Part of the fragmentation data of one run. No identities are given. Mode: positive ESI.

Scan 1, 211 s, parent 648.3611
mz,intensity
304.0116,24
306.1552,19
352.3156,19
400.1314,21
412.8444,23
508.9924,20
526.9498,19
544.0272,21
604.0881,19
645.0397,35
645.8488,31
645.8813,37
646.3831,32
648.3633,100

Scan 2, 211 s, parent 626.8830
mz,intensity
89.0613,15
133.0806,15
245.9355,12
246.9269,19
267.9396,14
330.9828,8
351.9554,13
400.1649,9
477.9998,10
480.0071,8
539.9936,10
623.0342,83
624.0360,100
625.0270,14

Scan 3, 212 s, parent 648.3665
mz,intensity
197.0215,11
250.0251,9
342.0629,9
403.9992,8
416.0087,10
514.4869,13
559.7777,11
594.4968,11
637.3805,12
645.0163,26
645.8800,12
645.9864,9
646.4053,11
648.3634,100

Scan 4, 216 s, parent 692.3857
mz,intensity
89.0575,8
133.0799,6
206.9310,6
247.1011,7
331.9893,7
346.0954,8
353.0029,7
575.0187,8
649.5541,7
689.5944,7
689.9111,10
690.3094,8
690.3906,13
692.3903,100

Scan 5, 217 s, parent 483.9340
mz,intensity
133.0862,23
155.0986,12
226.0588,11
309.1716,10
362.9230,10
373.0773,10
396.1140,10
405.2254,10
411.4893,10
455.7528,11
464.2785,12
481.9230,34
482.2627,44
483.9324,100

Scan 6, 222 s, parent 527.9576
mz,intensity
89.0568,12
133.0869,10
133.1609,14
152.0441,10
177.1193,10
182.1243,10
188.1039,14
207.1088,11
243.1226,10
262.1286,10
485.0704,11
525.9559,57
526.2799,46
527.9554,100

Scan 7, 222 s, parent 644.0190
mz,intensity
306.0893,6
385.3251,6
412.8965,6
416.3839,7
507.8629,6
513.6796,6
527.9603,7
541.0728,6
554.9172,8
563.1684,6
602.0271,13
641.0168,9
642.3663,6
644.0120,100

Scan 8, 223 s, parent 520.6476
mz,intensity
89.0582,77
102.0685,24
113.0565,14
124.0835,23
133.0869,100
134.0875,17
146.0928,31
155.1067,33
161.1089,16
166.0921,12
177.1146,98
199.1265,42
276.1503,14
327.1963,12

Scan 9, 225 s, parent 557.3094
mz,intensity
124.0748,10
133.0761,12
144.0768,10
153.0858,10
155.1072,14
177.1123,13
188.1138,10
210.1251,13
281.9031,9
435.8807,10
554.2403,17
555.3010,30
555.6372,10
557.3063,100

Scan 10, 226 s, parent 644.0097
mz,intensity
180.9212,8
198.9176,7
372.9734,7
465.7474,8
473.2192,7
498.2174,8
509.6218,11
579.9945,9
602.7682,7
603.9497,7
610.0663,7
624.0209,7
640.6819,7
644.0126,100

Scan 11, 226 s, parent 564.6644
mz,intensity
89.0572,17
102.0680,19
117.0882,15
124.0796,19
133.0855,100
175.0974,13
177.1131,54
188.1062,17
190.1181,17
202.1161,14
212.1396,13
221.1364,14
265.1636,24
443.9919,15

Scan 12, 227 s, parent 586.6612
mz,intensity
89.0585,15
90.0568,11
146.1000,13
175.0971,10
188.1065,11
210.1168,15
276.1458,12
313.0425,11
323.8432,11
449.2409,11
579.3185,14
584.6703,23
584.9920,44
586.6638,100

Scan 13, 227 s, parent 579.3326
mz,intensity
89.0594,33
131.0684,17
133.0860,100
146.0895,14
155.0975,26
177.1116,38
221.1364,17
232.1317,27
261.9708,14
273.9054,18
285.9572,15
306.1616,13
562.9768,13
579.3322,13

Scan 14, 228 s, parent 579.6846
mz,intensity
87.0416,13
89.0592,33
102.0617,12
124.0834,25
133.0854,100
142.0895,20
146.0927,29
155.0981,42
166.0932,15
168.1049,31
177.1115,52
199.1272,35
221.1450,27
577.3153,12

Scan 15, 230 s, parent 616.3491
mz,intensity
89.0604,53
133.0859,85
243.9413,73
245.9355,87
247.9335,100
329.9600,53
331.9549,71
393.9694,77
413.9817,59
415.9673,82
475.9876,62
540.0068,99
558.0173,73
616.3428,61

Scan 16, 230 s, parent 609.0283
mz,intensity
89.0595,36
124.0774,29
133.0860,100
175.0937,15
177.1105,83
210.1106,13
221.1418,18
404.1848,15
452.7171,12
475.6530,12
486.2659,14
519.6268,12
570.2422,14
606.9918,18

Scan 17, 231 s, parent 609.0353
mz,intensity
80.0528,28
87.0417,20
89.0591,78
117.0891,24
124.0805,35
133.0856,96
155.0974,43
166.0909,21
177.1139,100
190.1200,22
199.1270,22
221.1374,47
243.1506,35
298.1747,22

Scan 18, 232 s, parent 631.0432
mz,intensity
89.0586,48
124.0809,22
133.0850,100
135.0895,17
146.0952,43
168.1062,17
173.9646,20
177.1110,38
188.1044,25
210.1121,30
221.1383,47
232.1264,22
276.1576,19
366.8883,18

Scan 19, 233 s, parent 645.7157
mz,intensity
89.0593,9
102.0676,7
133.0863,31
155.0986,8
177.1132,12
188.1042,8
210.1205,8
221.1417,8
249.1081,7
254.1399,7
485.6562,7
643.3598,11
643.7093,11
644.0106,100

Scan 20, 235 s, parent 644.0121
mz,intensity
178.1178,11
252.1212,10
415.3181,20
431.1467,10
450.7728,10
479.0839,10
512.2789,12
549.1873,11
599.1382,10
600.7366,11
600.9922,10
602.0148,19
627.3585,10
644.0067,100

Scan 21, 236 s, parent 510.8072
mz,intensity
80.0549,29
89.0573,36
102.0680,25
124.0803,37
133.0852,100
145.0206,11
146.0902,25
151.0878,14
155.0991,17
168.1078,16
177.1137,57
221.1420,19
234.1581,12
269.0291,12

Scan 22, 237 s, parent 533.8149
mz,intensity
80.0538,24
89.0472,17
89.0605,66
102.0679,51
117.0895,19
124.0802,30
133.0848,100
144.0719,15
146.0933,26
155.0994,30
168.1062,25
177.1131,66
199.1276,32
221.1404,45

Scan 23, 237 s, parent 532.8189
mz,intensity
80.0544,16
89.0591,80
102.0676,38
124.0829,48
131.0708,9
133.0852,100
134.0943,11
144.0769,10
146.0952,11
147.0978,10
155.0995,34
177.1106,65
199.1231,12
243.1556,12

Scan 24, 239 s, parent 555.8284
mz,intensity
80.0547,33
87.0426,35
89.0584,97
102.0689,66
124.0821,49
133.0852,98
146.0939,59
155.1034,31
168.1109,22
177.1121,100
188.1028,18
199.1243,39
265.1469,23
265.1672,30

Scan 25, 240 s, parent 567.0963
mz,intensity
80.0528,11
87.0420,11
89.0588,100
102.0666,37
124.0816,10
133.0855,77
134.0923,11
146.0937,23
155.1020,24
168.1067,10
177.1104,56
199.1261,10
221.1387,31
243.1526,9

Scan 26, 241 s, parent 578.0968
mz,intensity
80.0531,13
89.0583,96
102.0681,19
124.0800,25
133.0853,100
144.0747,15
146.0949,25
155.0990,45
168.1075,22
177.1116,54
178.1151,13
199.1252,24
221.1379,36
265.1665,14

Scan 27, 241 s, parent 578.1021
mz,intensity
80.0526,29
87.0426,23
89.0597,38
102.0686,31
124.0821,29
133.0865,100
146.0894,12
147.0957,14
155.0946,15
177.1133,45
190.1258,17
221.1360,20
327.2027,9
576.5674,11

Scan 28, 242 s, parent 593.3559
mz,intensity
80.0526,22
89.0591,100
102.0673,25
133.0859,82
144.0749,22
155.0994,41
166.0900,33
177.1143,71
188.1055,43
199.1218,18
221.1388,22
232.1284,23
243.1517,21
254.1438,18

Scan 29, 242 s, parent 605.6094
mz,intensity
89.0589,100
102.0686,22
133.0856,67
144.0782,38
146.0935,25
166.0914,25
168.1104,20
177.1137,83
188.1031,24
199.1254,17
210.1172,18
221.1426,33
254.1334,15
276.1635,21

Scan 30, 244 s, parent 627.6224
mz,intensity
80.0536,33
87.0432,38
89.0579,73
102.0675,45
117.0903,30
124.0816,47
133.0884,100
144.0741,21
146.0939,23
177.1129,51
232.1287,22
254.1414,27
624.0390,50
625.0377,23

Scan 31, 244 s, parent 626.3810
mz,intensity
89.0587,15
102.0683,5
133.0857,10
146.0945,4
166.0907,5
177.1117,11
188.1024,4
243.9405,6
287.9488,4
413.9801,4
541.0066,7
622.0237,5
623.0334,100
624.0369,22

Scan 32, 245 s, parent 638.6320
mz,intensity
89.0585,100
102.0695,28
124.0782,27
133.0855,92
146.0952,38
177.1125,63
188.1046,60
210.1154,27
219.1135,21
221.1373,38
232.1303,24
243.1483,22
254.1441,22
265.1759,29

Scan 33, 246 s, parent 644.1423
mz,intensity
80.0549,11
87.0427,15
89.0594,64
102.0672,21
124.0799,33
133.0858,100
146.0939,23
155.0995,35
177.1127,68
190.1216,17
199.1269,24
221.1395,21
243.1482,10
265.1651,14

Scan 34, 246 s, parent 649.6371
mz,intensity
80.0534,49
87.0407,25
89.0600,96
124.0820,49
133.0850,100
144.0779,44
146.0956,33
177.1111,94
188.1042,24
199.1246,25
221.1373,48
232.1290,25
243.1502,26
537.5106,27

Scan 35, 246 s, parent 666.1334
mz,intensity
87.0443,25
89.0584,66
124.0788,41
131.0690,22
133.0864,100
144.0755,25
155.0992,25
177.1121,69
188.1037,32
199.1307,33
221.1340,29
276.1539,26
664.6129,31
666.1328,82

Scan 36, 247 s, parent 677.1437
mz,intensity
80.0553,18
89.0594,100
102.0672,35
117.0893,23
124.0799,27
133.0860,89
146.0942,46
168.1066,20
177.1133,95
178.1140,23
199.1257,31
221.1376,54
675.6371,20
677.1348,50

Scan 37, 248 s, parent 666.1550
mz,intensity
87.0436,47
89.0580,98
102.0671,78
124.0822,45
133.0859,100
146.0940,39
155.0997,55
168.1069,55
175.0984,28
177.1123,80
199.1249,44
221.1375,59
243.1531,32
265.1678,32

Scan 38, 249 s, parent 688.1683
mz,intensity
80.0536,18
87.0419,17
89.0593,98
102.0669,45
124.0813,40
133.0859,100
146.0931,26
155.1035,29
168.1056,25
177.1131,89
199.1273,17
212.1359,19
221.1390,32
243.1466,24

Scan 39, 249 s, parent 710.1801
mz,intensity
80.0535,28
87.0425,14
89.0584,81
102.0684,25
124.0814,34
133.0858,100
146.0953,18
155.0995,21
168.1057,21
177.1106,65
199.1241,19
221.1385,29
243.1522,24
265.1633,21

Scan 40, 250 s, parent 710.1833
mz,intensity
87.0415,11
89.0587,86
102.0670,25
111.0758,10
117.0916,16
124.0814,23
133.0858,100
146.0938,27
177.1141,69
199.1213,19
221.1404,59
234.1471,8
243.1528,21
251.0778,8

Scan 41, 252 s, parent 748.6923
mz,intensity
87.0422,17
89.0584,100
113.0633,14
117.0904,24
133.0855,89
166.0910,24
168.1071,20
177.1132,87
188.1049,22
199.1248,15
221.1383,25
243.1510,14
265.1671,27
347.9444,14

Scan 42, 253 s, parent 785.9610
mz,intensity
80.0542,13
87.0427,19
89.0589,80
117.0916,21
124.0815,34
133.0865,100
146.0933,22
155.0981,13
175.0979,11
177.1130,64
199.1262,15
221.1396,31
243.1514,18
265.1694,14

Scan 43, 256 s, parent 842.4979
mz,intensity
87.0422,16
89.0587,80
102.0671,19
117.0908,15
124.0796,21
133.0853,100
155.0988,21
168.1069,21
177.1119,59
199.1252,21
221.1376,26
243.1503,15
265.1652,22
840.9910,15

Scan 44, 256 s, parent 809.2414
mz,intensity
80.0532,13
87.0435,18
89.0584,68
124.0782,20
133.0851,100
146.0901,14
175.0954,14
177.1116,46
199.1235,14
221.1377,22
243.1511,38
265.1625,20
309.1954,13
807.7034,12

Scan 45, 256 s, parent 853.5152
mz,intensity
87.0426,22
89.0594,70
117.0913,16
124.0801,23
133.0853,100
146.0955,17
155.0981,15
177.1121,62
190.1194,15
199.1265,29
221.1383,48
243.1518,21
265.1663,24
309.1906,18

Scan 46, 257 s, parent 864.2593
mz,intensity
87.0420,19
89.0582,74
102.0672,28
117.0897,18
124.0802,25
133.0859,100
168.1065,15
177.1124,56
190.1193,12
199.1254,16
221.1389,29
243.1527,35
265.1641,21
309.1930,15

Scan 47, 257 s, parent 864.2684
mz,intensity
87.0428,23
89.0594,69
117.0896,19
124.0808,18
131.0678,14
133.0854,100
146.0932,14
168.1059,18
177.1126,79
199.1279,26
221.1395,40
243.1512,32
265.1629,31
309.1881,14

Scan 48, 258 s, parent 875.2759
mz,intensity
87.0423,20
89.0592,80
102.0667,20
117.0901,15
124.0798,27
133.0853,100
146.0909,19
155.0977,23
168.1071,19
177.1106,41
199.1262,13
221.1377,40
243.1551,12
265.1659,21

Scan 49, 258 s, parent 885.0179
mz,intensity
87.0426,24
89.0586,80
113.0596,15
124.0801,25
133.0858,100
134.0874,15
146.0940,22
155.0988,21
177.1109,71
199.1232,20
221.1380,33
243.1543,19
265.1646,20
885.0166,28

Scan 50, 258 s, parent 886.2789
mz,intensity
87.0427,15
89.0586,67
102.0663,13
117.0892,22
133.0850,100
146.0911,11
155.0994,16
168.1071,19
177.1117,74
199.1257,16
221.1374,37
243.1500,28
265.1644,20
309.1888,15

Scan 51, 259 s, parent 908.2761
mz,intensity
80.0542,14
87.0411,30
89.0579,80
117.0883,13
124.0785,26
133.0848,100
168.1056,14
177.1118,57
199.1256,16
212.1340,14
221.1384,32
243.1521,28
265.1617,40
908.2640,45

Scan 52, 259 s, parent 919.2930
mz,intensity
87.0420,21
89.0576,78
117.0902,35
124.0791,27
133.0844,100
146.0920,19
175.0933,14
177.1107,92
199.1230,22
221.1369,49
243.1519,24
265.1614,35
353.2143,18
917.7799,16

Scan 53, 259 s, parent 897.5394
mz,intensity
80.0543,25
87.0428,16
89.0584,93
102.0659,20
124.0783,14
131.0684,21
133.0844,100
155.1038,17
177.1135,45
199.1268,21
221.1406,24
265.1639,21
287.1733,14
309.1890,24

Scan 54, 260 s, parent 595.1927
mz,intensity
80.0538,26
87.0425,17
89.0584,84
102.0665,40
117.0890,10
124.0797,39
133.0850,100
146.0928,35
155.0977,24
166.0881,10
168.1048,14
177.1107,60
199.1243,14
221.1376,25

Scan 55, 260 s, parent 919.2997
mz,intensity
87.0419,22
89.0582,66
103.0760,9
124.0786,24
133.0842,100
146.0925,9
155.1013,12
177.1122,26
199.1254,9
210.1172,8
221.1339,37
243.1452,14
265.1663,13
340.2070,9

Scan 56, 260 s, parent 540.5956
mz,intensity
80.0532,27
87.0421,16
89.0580,92
102.0662,46
124.0794,44
133.0843,100
144.0753,8
146.0922,34
155.0973,21
166.0892,11
168.1049,14
177.1098,57
199.1228,13
221.1360,18

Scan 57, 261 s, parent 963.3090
mz,intensity
89.0572,66
102.0638,21
117.0890,17
133.0830,100
168.1065,15
175.0907,13
177.1071,58
190.1158,13
199.1199,15
219.1169,12
221.1359,31
243.1477,22
265.1613,37
309.1855,13

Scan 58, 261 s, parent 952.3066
mz,intensity
87.0401,24
89.0582,96
113.0574,22
117.0877,26
124.0775,42
133.0833,100
146.0890,28
149.0887,21
166.0887,21
177.1092,58
221.1343,52
243.1528,40
265.1587,27
287.1744,19

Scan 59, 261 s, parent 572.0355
mz,intensity
80.0528,24
87.0417,21
89.0572,100
102.0656,39
124.0788,48
133.0833,90
144.0744,23
146.0917,21
166.0882,28
168.1053,17
177.1090,59
188.0995,22
210.1127,16
221.1338,23

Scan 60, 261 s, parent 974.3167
mz,intensity
87.0421,22
89.0573,100
102.0657,13
117.0872,13
124.0755,32
133.0834,85
155.0980,14
175.0942,16
177.1109,25
178.1116,21
221.1315,19
243.1462,25
265.1604,45
758.5407,13

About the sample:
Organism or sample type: Homo sapiens
Instrument: impact
Method: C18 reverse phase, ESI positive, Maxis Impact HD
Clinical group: healthy
Time: day 2
Material: feces
Extract: ethanol-water (9:1)
Dataset: Malawi Legume Study
